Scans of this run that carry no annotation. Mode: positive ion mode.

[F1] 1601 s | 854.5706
836.536	100
544.322	94
655.589	66
259.130	57
184.062	42
837.525	39
669.648	19
627.571	17
819.770	17
794.587	16
579.401	16
818.730	15
628.525	13
577.558	12
526.397	12
799.560	11
597.443	8
796.519	7
756.603	6
578.587	6
811.475	5
713.520	5
545.400	5
391.211	5
824.292	5
187.954	5
649.363	5
203.124	4
822.098	4
419.342	4
845.177	4
377.210	4
522.236	4
570.455	4
658.470	4
687.608	4

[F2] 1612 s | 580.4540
270.236	100
580.450	66
562.453	31
337.158	9
547.458	2
281.096	2

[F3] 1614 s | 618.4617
600.371	100
279.243	70
531.299	56
601.354	54
265.181	49
342.275	30
335.232	27
343.349	26
280.197	19
543.503	19
321.213	18
363.050	17
266.252	16
583.445	16
341.279	16
544.488	15
489.368	14
562.393	12
261.190	11
329.265	10
336.395	10
247.160	9
545.475	9
135.106	8
183.990	8
476.313	7
572.365	7
163.101	7
419.133	6
315.350	6
151.106	6
344.265	6
316.336	5
347.416	5
191.218	5
582.329	5

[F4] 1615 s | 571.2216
554.212	100
553.528	25
197.157	19
515.305	16
339.983	11
552.399	6
562.972	5
514.354	5
535.307	2
311.300	2
459.251	2

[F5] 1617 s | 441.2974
311.163	100
329.173	80
441.292	80
273.111	48
385.233	33
367.225	31
255.101	14
167.142	9
339.230	9
217.049	8
357.238	8
423.288	6
299.162	5
283.167	5
207.137	5
133.085	5
121.065	5
355.225	4
119.085	4
325.216	3
233.153	3
287.235	3
168.146	3
165.091	3
405.275	2
109.101	2
423.326	2
215.933	2

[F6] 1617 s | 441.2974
385.223	100
329.140	41
367.199	18
423.294	15
315.143	14
311.156	13
273.055	13
357.222	6
441.298	6
339.217	4
207.083	3
413.252	3
325.172	3
384.344	3
355.213	2
395.363	2

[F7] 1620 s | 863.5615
678.616	100
845.662	77
511.436	28
603.594	28
510.394	27
652.656	16
649.548	13
819.721	9
539.337	9
677.752	9
827.696	8
846.657	6
834.660	6
184.070	5
648.572	4
579.206	4
817.659	4
651.761	3
611.429	3
581.325	3
583.419	3
807.539	3
667.629	2
650.541	2
765.701	2

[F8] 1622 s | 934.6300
674.511	100
916.656	49
673.586	15
676.568	15
652.706	15
675.376	12
899.631	11
282.976	10
878.499	9
898.518	9
654.650	8
926.268	7
905.567	7
738.544	6
749.478	6
286.918	5
917.562	5
650.274	5
793.605	5
888.517	4
849.123	4
649.449	4
832.378	4
692.447	4
651.465	4
906.465	3
707.439	3
696.371	3
874.503	3
880.681	3
656.541	3
369.360	3
854.747	3
731.444	3
563.429	3
284.019	3

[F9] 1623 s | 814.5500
629.534	100
628.603	17
627.557	11
796.555	6
630.212	4
603.534	4
184.002	3

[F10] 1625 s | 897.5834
259.103	100
639.429	12
203.019	9
637.510	6
679.423	5
188.010	4
260.099	3

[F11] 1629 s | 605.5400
605.545	100
265.187	35
342.272	17
267.200	14
266.192	12
343.251	11
587.366	11
341.265	10
531.506	9
247.185	8
321.243	8
549.402	7
320.221	4
249.184	4
363.235	3
323.287	3
319.241	3
248.177	3
135.037	3
588.422	3
263.267	3
264.197	3
149.031	3
151.110	2
322.290	2
530.534	2
137.119	2
268.217	2
165.146	2
314.293	2
163.103	2
573.390	2
246.247	1
325.300	1
153.041	1
313.272	1

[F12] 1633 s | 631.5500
346.264	100
345.272	67
290.214	26
347.250	22
267.228	22
289.213	21
268.220	20
556.531	20
163.107	17
272.201	16
271.197	16
342.294	16
341.291	14
574.552	11
328.239	11
189.109	11
175.109	10
145.039	10
201.127	9
161.061	9
557.536	9
327.248	9
164.081	9
159.071	8
187.095	8
203.120	8
215.116	8
173.088	7
177.097	7
343.299	7
190.113	7
538.531	7
216.112	7
147.067	6
575.545	6
291.229	6

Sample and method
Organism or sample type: Homo sapiens
Acquired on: LTQ Orbitrap Velos
Preparation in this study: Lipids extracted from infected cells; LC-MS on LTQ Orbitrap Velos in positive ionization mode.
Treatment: icSARS-CoV delta ORF6 mutant infection
Time: 72 h post-infection
Dose: MOI 5
Strain: 2B4
Method: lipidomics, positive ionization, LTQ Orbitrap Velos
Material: cells
Title: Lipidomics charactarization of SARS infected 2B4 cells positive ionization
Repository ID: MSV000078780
